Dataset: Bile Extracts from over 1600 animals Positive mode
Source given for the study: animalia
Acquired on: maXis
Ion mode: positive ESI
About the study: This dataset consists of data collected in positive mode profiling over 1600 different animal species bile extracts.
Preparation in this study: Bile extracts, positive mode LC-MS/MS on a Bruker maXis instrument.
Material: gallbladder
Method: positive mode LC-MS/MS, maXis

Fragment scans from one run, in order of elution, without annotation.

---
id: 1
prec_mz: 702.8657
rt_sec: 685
data:
- [430.9189, 2]
- [392.9520, 2]
- [372.9474, 2]
- [362.9311, 5]
- [362.8992, 3]
- [298.0250, 2]
- [294.9414, 4]
- [269.9698, 2]
- [246.9734, 2]
- [228.9590, 2]
- [227.9573, 5]
- [226.9522, 100]
- [184.0727, 27]
- [158.9625, 16]
- [125.0051, 2]

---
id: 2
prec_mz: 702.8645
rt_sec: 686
data:
- [362.9255, 16]
- [333.2085, 3]
- [294.9397, 6]
- [227.9541, 6]
- [226.9510, 100]
- [185.0752, 8]
- [184.0729, 36]
- [162.0575, 3]
- [158.9662, 34]
- [125.0023, 4]

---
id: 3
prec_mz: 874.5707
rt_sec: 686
data:
- [871.7998, 4]
- [871.6796, 3]
- [806.5682, 5]
- [735.5539, 3]
- [672.6258, 8]
- [671.6049, 15]
- [670.6016, 22]
- [670.5394, 8]
- [670.4600, 3]
- [623.4796, 3]
- [430.9132, 3]
- [362.9217, 3]
- [297.9692, 3]
- [294.9156, 3]
- [265.9685, 3]
- [243.9241, 3]
- [227.9568, 3]
- [226.9522, 97]
- [226.8987, 7]
- [158.9664, 100]
- [146.9779, 8]
- [120.9546, 3]

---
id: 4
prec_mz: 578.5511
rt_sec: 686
data:
- [578.5517, 100]
- [560.5504, 5]
- [547.5359, 7]
- [546.5356, 5]
- [336.3186, 4]
- [310.2734, 15]
- [278.2463, 6]
- [269.2990, 4]
- [268.2852, 6]
- [203.0642, 4]
- [184.1726, 8]
- [158.9665, 5]
- [126.0876, 4]
- [107.0908, 4]
- [97.1031, 4]

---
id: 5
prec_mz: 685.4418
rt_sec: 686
data:
- [685.4323, 100]
- [483.2848, 8]
- [401.2340, 5]
- [342.9738, 6]
- [305.1669, 6]
- [258.9935, 5]

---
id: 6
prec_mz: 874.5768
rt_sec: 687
data:
- [806.5583, 8]
- [747.4276, 2]
- [736.6196, 5]
- [736.5719, 3]
- [735.5702, 3]
- [672.6208, 4]
- [671.5999, 18]
- [671.4615, 3]
- [670.6047, 29]
- [670.5367, 11]
- [367.2473, 4]
- [362.9225, 4]
- [326.9952, 3]
- [270.9797, 2]
- [244.9709, 3]
- [227.9484, 3]
- [226.9533, 92]
- [226.8825, 2]
- [159.9691, 3]
- [159.0264, 3]
- [158.9663, 100]
- [146.9885, 8]

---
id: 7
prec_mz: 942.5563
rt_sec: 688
data:
- [807.5690, 1]
- [806.4985, 1]
- [747.4542, 1]
- [735.5854, 2]
- [671.5977, 6]
- [671.4903, 2]
- [670.6133, 16]
- [601.4299, 1]
- [533.9974, 1]
- [430.8998, 1]
- [294.9315, 7]
- [294.8586, 1]
- [228.9528, 2]
- [227.9546, 5]
- [226.9519, 100]
- [158.9655, 22]
- [158.9332, 2]
- [146.9837, 3]

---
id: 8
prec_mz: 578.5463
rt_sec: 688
data:
- [578.5411, 100]
- [560.5215, 11]
- [547.5269, 4]
- [546.5453, 5]
- [546.5099, 5]
- [420.3597, 4]
- [360.3092, 4]
- [311.2579, 4]
- [310.2719, 15]
- [278.2463, 4]
- [269.2950, 4]
- [268.2773, 15]
- [187.0827, 4]

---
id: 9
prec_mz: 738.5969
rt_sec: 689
data:
- [738.5982, 1]
- [736.5865, 4]
- [735.5799, 8]
- [673.6244, 2]
- [672.6140, 9]
- [672.5127, 1]
- [671.6147, 45]
- [671.4276, 2]
- [670.6090, 100]
- [670.3567, 2]
- [369.2454, 1]
- [368.2560, 3]
- [367.2413, 12]

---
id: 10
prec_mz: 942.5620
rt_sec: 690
data:
- [806.5688, 1]
- [736.5927, 1]
- [692.5857, 1]
- [672.6237, 3]
- [671.6173, 8]
- [671.4852, 2]
- [670.6124, 18]
- [623.4784, 1]
- [339.0023, 1]
- [327.2243, 1]
- [295.9290, 1]
- [294.9389, 14]
- [294.8850, 1]
- [270.9747, 1]
- [228.9548, 2]
- [227.9584, 5]
- [226.9526, 100]
- [226.8769, 3]
- [159.9624, 1]
- [158.9649, 31]
- [158.9240, 1]
- [146.9869, 1]

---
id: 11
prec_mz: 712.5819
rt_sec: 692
data:
- [709.5721, 2]
- [647.6028, 2]
- [646.6088, 8]
- [645.5945, 49]
- [645.4766, 6]
- [645.3972, 3]
- [644.5930, 100]
- [644.4949, 13]
- [644.4384, 4]
- [615.3290, 2]
- [373.2091, 3]
- [324.9944, 2]
- [304.9760, 3]
- [239.1048, 3]
- [226.9467, 5]
- [216.9041, 3]
- [159.9809, 3]
- [158.9685, 3]

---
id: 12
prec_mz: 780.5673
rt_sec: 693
data:
- [721.4965, 5]
- [647.5971, 3]
- [646.5917, 10]
- [645.5944, 34]
- [645.5244, 6]
- [644.5949, 100]
- [644.4858, 14]
- [644.3441, 3]
- [643.9426, 3]
- [598.4600, 3]
- [597.4990, 4]
- [577.5524, 3]
- [576.5010, 3]
- [576.4475, 3]
- [369.1930, 3]
- [301.1762, 3]
- [184.0686, 7]
- [158.9618, 4]
- [146.9831, 16]
- [135.0110, 4]
- [133.0967, 3]

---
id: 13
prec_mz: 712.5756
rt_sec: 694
data:
- [646.6084, 15]
- [646.5282, 4]
- [645.5961, 50]
- [644.5909, 100]
- [644.4199, 3]
- [346.2244, 2]
- [309.2489, 2]
- [304.9799, 2]
- [226.9466, 5]
- [172.0406, 2]

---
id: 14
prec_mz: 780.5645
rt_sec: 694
data:
- [780.5546, 3]
- [778.7704, 3]
- [721.4644, 4]
- [646.5984, 15]
- [646.5417, 5]
- [645.5942, 55]
- [645.5073, 6]
- [644.5928, 100]
- [627.7947, 3]
- [598.4808, 7]
- [597.4952, 10]
- [597.3932, 3]
- [575.4323, 2]
- [575.3622, 3]
- [283.2332, 3]
- [226.9600, 5]
- [200.9528, 3]
- [185.0709, 2]
- [184.0752, 14]
- [158.9688, 3]
- [146.9821, 6]

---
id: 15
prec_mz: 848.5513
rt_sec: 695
data:
- [780.5471, 9]
- [721.4930, 5]
- [671.4831, 6]
- [670.6122, 7]
- [646.5894, 9]
- [644.5911, 38]
- [644.5257, 9]
- [597.4339, 6]
- [597.3690, 5]
- [576.5307, 5]
- [575.4893, 9]
- [279.1640, 6]
- [226.9505, 100]
- [226.9136, 8]
- [200.9458, 7]
- [158.9673, 92]
- [146.9806, 9]

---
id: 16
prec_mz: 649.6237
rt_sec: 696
data:
- [646.6048, 10]
- [630.6099, 3]
- [630.5564, 2]
- [447.9642, 2]
- [284.2861, 2]
- [283.2836, 3]
- [282.2775, 24]
- [282.2155, 2]
- [281.2005, 2]
- [280.2645, 5]
- [265.2720, 21]
- [264.2664, 100]
- [262.2540, 10]
- [253.2719, 4]
- [252.2661, 13]
- [250.2450, 3]
- [226.9520, 8]
- [158.9716, 3]

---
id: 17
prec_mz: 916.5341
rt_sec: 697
data:
- [913.6771, 5]
- [848.6786, 4]
- [781.5370, 6]
- [780.5600, 8]
- [725.5262, 5]
- [645.6055, 8]
- [645.5576, 4]
- [644.5940, 13]
- [597.4409, 8]
- [364.9322, 5]
- [294.9399, 11]
- [294.8879, 5]
- [243.9221, 5]
- [226.9510, 100]
- [158.9661, 40]

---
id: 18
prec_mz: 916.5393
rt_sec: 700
data:
- [912.7401, 6]
- [848.6536, 5]
- [782.5416, 5]
- [781.5599, 10]
- [780.5373, 9]
- [780.4999, 10]
- [722.4661, 6]
- [721.4652, 10]
- [645.5939, 7]
- [644.6349, 9]
- [644.5822, 8]
- [644.5290, 11]
- [576.5054, 5]
- [509.1949, 6]
- [294.9521, 8]
- [226.9540, 100]
- [226.8947, 7]
- [213.0161, 5]
- [158.9675, 43]

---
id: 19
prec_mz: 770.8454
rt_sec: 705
data:
- [604.5389, 5]
- [430.9150, 10]
- [362.9218, 21]
- [297.0084, 5]
- [294.9402, 10]
- [294.8670, 5]
- [226.9506, 100]
- [184.0661, 11]
- [158.9647, 20]

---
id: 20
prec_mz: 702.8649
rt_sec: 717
data:
- [700.6423, 6]
- [431.8523, 3]
- [362.9210, 8]
- [335.2182, 7]
- [294.9418, 5]
- [226.9535, 100]
- [220.1293, 4]
- [185.0780, 3]
- [184.0725, 32]
- [158.9658, 16]

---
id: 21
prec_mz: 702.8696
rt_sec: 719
data:
- [700.6628, 5]
- [700.6187, 5]
- [409.1756, 4]
- [362.9341, 4]
- [335.2168, 17]
- [294.9426, 10]
- [226.9529, 100]
- [226.8536, 5]
- [184.0754, 64]
- [158.9675, 28]

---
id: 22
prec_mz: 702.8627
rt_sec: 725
data:
- [561.2694, 2]
- [430.9148, 4]
- [362.9201, 9]
- [336.2330, 4]
- [335.2159, 12]
- [334.1149, 2]
- [300.1247, 2]
- [298.0104, 3]
- [297.9280, 4]
- [294.9368, 4]
- [292.3216, 2]
- [227.9537, 7]
- [226.9517, 100]
- [195.0979, 2]
- [185.0834, 8]
- [185.0486, 3]
- [184.0729, 67]
- [184.0308, 2]
- [162.0547, 2]
- [160.8777, 2]
- [159.9680, 4]
- [158.9632, 30]

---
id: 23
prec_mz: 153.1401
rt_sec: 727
data:
- [153.1396, 100]
- [151.1094, 3]
- [126.1140, 3]
- [125.1049, 7]
- [98.0853, 4]
- [98.0244, 3]
- [96.0886, 5]
- [95.0693, 3]

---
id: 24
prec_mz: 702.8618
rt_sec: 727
data:
- [700.6470, 2]
- [562.5060, 2]
- [365.9467, 2]
- [362.9113, 7]
- [360.2572, 2]
- [336.2153, 2]
- [335.2199, 8]
- [294.9403, 2]
- [287.1978, 2]
- [243.9508, 2]
- [227.9572, 6]
- [226.9507, 84]
- [226.8694, 3]
- [218.9137, 2]
- [200.9371, 2]
- [188.0703, 2]
- [185.0738, 4]
- [184.0732, 100]
- [184.0116, 3]
- [158.9668, 27]
- [125.0026, 3]

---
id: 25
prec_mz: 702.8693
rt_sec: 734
data:
- [561.5165, 1]
- [431.9208, 1]
- [430.9152, 10]
- [363.9324, 2]
- [362.9279, 19]
- [294.9415, 5]
- [227.9590, 2]
- [226.9532, 75]
- [200.9496, 1]
- [185.0802, 6]
- [185.0509, 1]
- [184.0751, 100]
- [158.9647, 7]

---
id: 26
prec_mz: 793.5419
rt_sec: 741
data:
- [790.5784, 7]
- [732.4881, 12]
- [731.5054, 10]
- [731.4523, 5]
- [727.5800, 7]
- [726.5610, 19]
- [725.5592, 24]
- [667.4753, 18]
- [667.3967, 7]
- [666.4865, 51]
- [666.3913, 13]
- [543.4943, 19]
- [542.4929, 40]
- [542.3922, 5]
- [540.8884, 7]
- [459.2378, 6]
- [362.9277, 6]
- [226.9503, 15]
- [186.0755, 6]
- [185.0761, 12]
- [184.0730, 100]
- [146.9791, 20]

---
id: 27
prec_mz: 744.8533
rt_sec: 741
data:
- [741.5270, 5]
- [683.4664, 6]
- [682.4705, 5]
- [605.5282, 6]
- [603.5396, 24]
- [603.4887, 12]
- [515.3621, 6]
- [392.8230, 5]
- [336.9370, 16]
- [336.9123, 11]
- [336.8715, 6]
- [330.8536, 6]
- [310.3067, 6]
- [304.8857, 5]
- [280.8858, 7]
- [226.9503, 26]
- [201.9642, 5]
- [200.9536, 56]
- [200.9001, 5]
- [185.0791, 7]
- [184.0742, 100]
- [158.9684, 10]

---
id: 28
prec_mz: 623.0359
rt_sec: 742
data:
- [623.0330, 89]
- [558.0194, 23]
- [541.0145, 14]
- [540.0092, 100]
- [478.9905, 6]
- [477.9879, 26]
- [475.9865, 25]
- [455.9847, 20]
- [415.9652, 9]
- [413.9798, 19]
- [393.9715, 19]
- [353.9216, 6]
- [352.9231, 6]
- [351.9574, 6]
- [331.9540, 10]
- [329.9571, 9]
- [289.9438, 8]
- [287.9516, 5]
- [282.8919, 5]
- [274.9236, 7]
- [200.9507, 6]
- [184.0686, 11]

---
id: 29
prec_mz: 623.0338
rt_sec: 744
data:
- [623.0298, 85]
- [558.0172, 31]
- [541.0132, 14]
- [540.9851, 9]
- [540.0078, 100]
- [478.9691, 8]
- [477.9891, 29]
- [477.9337, 9]
- [475.9867, 17]
- [457.9875, 7]
- [455.9836, 22]
- [415.9741, 22]
- [413.9725, 17]
- [393.9775, 18]
- [353.9551, 7]
- [351.9615, 7]
- [349.9656, 8]
- [331.9599, 13]
- [329.9607, 8]
- [311.9433, 7]
- [291.9355, 6]
- [184.0788, 9]

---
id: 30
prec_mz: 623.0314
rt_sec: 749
data:
- [623.0294, 96]
- [559.0217, 5]
- [558.0214, 35]
- [541.0066, 14]
- [540.0063, 100]
- [478.9871, 4]
- [477.9884, 38]
- [475.9935, 24]
- [457.9749, 6]
- [455.9900, 23]
- [416.9544, 6]
- [415.9683, 12]
- [413.9737, 22]
- [395.9674, 5]
- [393.9655, 18]
- [351.9630, 12]
- [333.9492, 5]
- [331.9533, 14]
- [291.9364, 6]
- [290.9262, 5]
- [289.9460, 7]
- [274.9271, 5]

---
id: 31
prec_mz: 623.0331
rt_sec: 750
data:
- [623.0320, 91]
- [559.0237, 5]
- [558.0191, 27]
- [541.0071, 12]
- [540.0068, 100]
- [478.9877, 7]
- [477.9889, 40]
- [475.9886, 24]
- [457.9765, 7]
- [455.9844, 18]
- [415.9650, 12]
- [413.9728, 13]
- [395.9677, 6]
- [393.9706, 20]
- [373.9566, 6]
- [353.9514, 5]
- [352.9466, 5]
- [351.9543, 7]
- [331.9492, 8]
- [289.9413, 8]
- [269.9340, 7]
- [204.9700, 5]

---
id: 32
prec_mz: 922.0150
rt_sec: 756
data:
- [922.0120, 100]
- [750.9214, 7]
- [711.7382, 5]
- [647.2479, 6]
- [622.0120, 9]
- [334.8916, 8]
- [301.1369, 29]
- [109.1022, 6]

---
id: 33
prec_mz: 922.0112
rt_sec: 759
data:
- [922.0117, 100]
- [880.2814, 6]
- [709.6469, 5]
- [554.8862, 6]
- [407.0770, 5]
- [301.1331, 8]
- [179.2077, 5]

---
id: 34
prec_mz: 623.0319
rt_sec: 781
data:
- [623.0305, 81]
- [559.0233, 4]
- [558.0170, 30]
- [541.0078, 12]
- [540.0057, 100]
- [477.9881, 34]
- [475.9921, 21]
- [457.9831, 6]
- [455.9883, 21]
- [415.9722, 15]
- [413.9751, 17]
- [395.9698, 5]
- [393.9674, 20]
- [373.9631, 5]
- [353.9510, 5]
- [352.9441, 5]
- [351.9579, 9]
- [333.9492, 5]
- [331.9531, 11]
- [291.9372, 5]
- [289.9426, 8]
- [125.9933, 6]

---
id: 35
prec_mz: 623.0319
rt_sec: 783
data:
- [623.0328, 95]
- [558.0158, 32]
- [541.0092, 13]
- [540.0049, 100]
- [477.9903, 46]
- [475.9918, 22]
- [457.9867, 8]
- [455.9889, 20]
- [415.9737, 15]
- [413.9746, 18]
- [393.9695, 27]
- [352.9447, 5]
- [351.9582, 10]
- [333.9482, 4]
- [331.9534, 13]
- [329.9586, 5]
- [311.9480, 5]
- [291.9379, 4]
- [290.9263, 5]
- [289.9443, 9]
- [287.9463, 5]
- [269.9368, 5]

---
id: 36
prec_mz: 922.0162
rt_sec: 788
data:
- [922.0215, 100]
- [736.7108, 3]
- [638.2581, 3]
- [301.1402, 3]
